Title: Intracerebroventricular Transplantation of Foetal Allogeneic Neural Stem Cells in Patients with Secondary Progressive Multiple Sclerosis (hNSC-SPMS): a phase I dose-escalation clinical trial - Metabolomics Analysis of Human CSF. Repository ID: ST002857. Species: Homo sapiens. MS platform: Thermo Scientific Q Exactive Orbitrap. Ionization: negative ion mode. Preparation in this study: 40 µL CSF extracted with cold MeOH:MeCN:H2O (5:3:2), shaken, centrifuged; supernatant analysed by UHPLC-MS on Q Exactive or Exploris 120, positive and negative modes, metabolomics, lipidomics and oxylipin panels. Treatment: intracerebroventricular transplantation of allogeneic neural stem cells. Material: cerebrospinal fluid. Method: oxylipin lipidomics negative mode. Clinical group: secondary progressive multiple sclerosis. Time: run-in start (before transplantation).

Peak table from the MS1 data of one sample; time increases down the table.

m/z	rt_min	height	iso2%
387.988	3.85	6.8e4	-
384.950	3.85	6.5e4	-
382.949	3.85	5.2e4	-
353.040	3.85	4.5e4	-
289.059	3.85	4.1e4	-
495.264	3.85	4.0e4	-
168.998	3.85	3.8e4	-
383.950	3.85	3.7e4	-
449.043	3.85	3.7e4	-
495.300	3.85	3.7e4	-
213.025	3.85	3.5e4	-
386.952	3.85	3.0e4	-
196.014	3.85	2.9e4	-
380.949	3.85	2.8e4	-
475.197	3.85	2.7e4	-
242.038	3.85	2.7e4	-
151.987	3.85	2.5e4	-
210.066	3.85	2.5e4	-
127.039	3.85	2.3e4	-
243.035	3.85	2.3e4	-
168.019	3.86	2.8e5	-
333.138	3.86	2.8e5	12
275.036	3.86	8.1e4	-
384.990	3.86	5.8e4	-
381.950	3.86	5.6e4	-
285.568	3.86	5.2e4	-
323.184	3.86	5.1e4	-
226.987	3.86	5.1e4	-
378.951	3.86	4.4e4	-
277.033	3.86	4.3e4	-
329.091	3.86	4.0e4	-
243.018	3.86	3.8e4	-
327.218	3.86	3.3e4	-
624.049	3.86	3.0e4	-
256.236	3.86	3.0e4	-
152.967	3.86	3.0e4	-
436.082	3.86	2.7e4	-
433.012	3.86	2.5e4	-
226.011	3.86	2.5e4	-
379.987	3.86	2.3e4	-
351.034	3.87	6.8e4	-
387.164	3.87	4.2e4	-
284.568	3.87	2.5e4	-
316.057	3.87	2.9e5	-
317.054	3.87	1.9e5	-
267.124	3.87	1.8e5	-
201.149	3.87	5.4e4	-
457.167	3.87	5.3e4	-
223.133	3.87	4.1e4	-
222.683	3.87	4.1e4	-
289.106	3.87	3.1e4	-
238.677	3.87	2.9e4	-
253.181	3.87	2.7e4	-
447.064	3.88	1.6e5	-
501.052	3.88	2.7e4	69
353.031	3.88	2.3e4	-
585.286	3.88	2.3e4	-
241.144	3.89	1.0e5	-
197.154	3.89	3.7e4	-
377.258	3.89	3.4e4	-
573.365	3.89	2.1e4	-
375.024	3.90	2.6e5	21
386.291	3.90	5.1e4	-
393.105	3.90	2.7e4	-
127.038	3.90	2.2e4	-
357.014	3.90	2.7e5	17
210.071	3.90	1.9e5	-
409.161	3.90	1.2e5	-
411.158	3.90	8.4e4	-
211.060	3.90	7.8e4	-
311.063	3.90	5.9e4	-
421.156	3.90	5.2e4	-
487.254	3.90	5.2e4	-
509.158	3.90	2.5e4	-
353.122	3.90	2.2e4	-
411.001	3.90	2.0e4	-
303.002	3.91	1.8e5	-
427.032	3.91	1.7e5	43
437.061	3.91	1.2e5	74
228.966	3.91	8.3e4	-
223.374	3.91	6.3e4	-
225.149	3.91	4.5e4	-
481.087	3.91	3.9e4	-
271.013	3.91	2.3e4	-
302.005	3.92	2.4e5	-
368.993	3.92	1.2e5	-
249.149	3.92	7.8e4	-
222.680	3.92	5.4e4	-
235.007	3.92	4.4e4	-
347.011	3.92	3.3e4	-
343.053	3.92	3.2e4	-
181.159	3.92	2.7e4	-
238.673	3.92	2.6e4	-
111.055	3.92	2.0e4	-
150.988	3.93	1.7e5	-
240.063	3.93	1.1e5	-
375.060	3.93	8.9e4	-
249.978	3.93	3.3e4	-
431.033	3.94	2.8e5	19
283.155	3.94	1.7e5	-
302.023	3.94	8.9e4	-
435.082	3.94	7.8e4	-
229.144	3.94	7.6e4	-
241.181	3.94	6.9e4	-
448.064	3.94	6.6e4	-
479.108	3.94	5.3e4	-
311.223	3.94	4.4e4	-
337.000	3.94	3.5e4	-
417.072	3.94	2.3e4	-
355.035	3.94	2.2e4	-
295.137	3.94	2.1e4	-
282.995	3.94	1.2e5	-
436.970	3.94	8.5e4	-
335.003	3.94	6.4e4	-
303.020	3.94	3.4e4	-
562.997	3.94	3.2e4	-
509.009	3.94	2.0e4	-
527.021	3.95	2.5e5	31
271.191	3.95	1.4e5	-
266.103	3.95	9.0e4	-
283.994	3.95	2.4e4	-
357.228	3.95	2.1e4	-
341.179	3.96	2.0e4	-
358.993	3.96	3.9e4	-
291.110	3.96	3.1e4	-
507.223	3.96	2.0e4	-
307.191	3.97	1.2e5	-
223.375	3.97	5.2e4	-
571.166	3.97	3.3e4	-
377.182	3.97	2.2e4	-
433.281	3.97	2.1e4	-
269.212	3.98	1.7e5	-
291.016	3.98	1.7e5	-
233.028	3.98	1.1e5	-
421.030	3.98	9.4e4	18
411.001	3.98	2.5e4	-
222.684	3.98	2.4e4	-
320.190	3.98	7.6e4	-
376.024	3.98	5.2e4	-
285.207	4.00	2.5e5	-
284.974	4.00	5.0e4	-
414.323	4.02	7.0e4	-
501.052	4.02	6.6e4	-
257.212	4.02	5.7e4	-
447.312	4.02	4.8e4	-
493.069	4.02	4.5e4	-
323.186	4.02	4.1e4	-
503.049	4.02	4.0e4	-
325.238	4.02	3.1e4	-
239.444	4.02	2.6e4	-
312.500	4.02	1.5e5	-
345.068	4.02	1.5e5	-
313.653	4.02	1.5e5	-
687.318	4.02	1.1e5	-
296.512	4.02	9.5e4	-
367.014	4.02	4.2e4	-
335.117	4.02	3.1e4	-
239.023	4.03	9.6e4	-
282.994	4.03	9.5e4	-
226.007	4.03	7.9e4	-
227.004	4.03	6.4e4	-
383.050	4.03	6.0e4	-
157.122	4.03	4.7e4	-
313.498	4.03	4.6e4	-
153.066	4.03	4.0e4	-
454.968	4.03	2.7e4	-
127.037	4.03	2.2e4	-
316.057	4.03	2.7e5	-
224.031	4.03	2.5e5	-
317.054	4.03	1.8e5	-
133.068	4.03	1.8e5	-
558.017	4.03	1.6e5	-
381.053	4.03	1.5e5	-
416.002	4.03	1.1e5	-
138.026	4.03	1.1e5	-
281.015	4.03	1.1e5	-
159.008	4.03	8.7e4	-
413.003	4.03	7.3e4	-
277.144	4.03	7.1e4	-
343.052	4.03	5.9e4	-
341.073	4.03	4.4e4	-
456.968	4.03	4.3e4	-
452.970	4.03	3.9e4	-
403.048	4.03	3.7e4	-
333.138	4.03	3.7e4	-
302.985	4.03	3.6e4	-
287.222	4.03	3.4e4	-
415.003	4.03	3.0e4	-
269.176	4.03	2.8e4	-
124.039	4.03	2.7e4	-
165.058	4.03	2.2e4	-
102.931	4.03	2.0e4	-
681.076	4.04	6.5e4	-
382.053	4.04	6.4e4	-
458.968	4.04	4.7e4	-
264.983	4.04	4.7e4	-
151.078	4.04	4.6e4	-
353.049	4.04	4.0e4	-
341.179	4.04	3.9e4	-
455.969	4.04	3.3e4	-
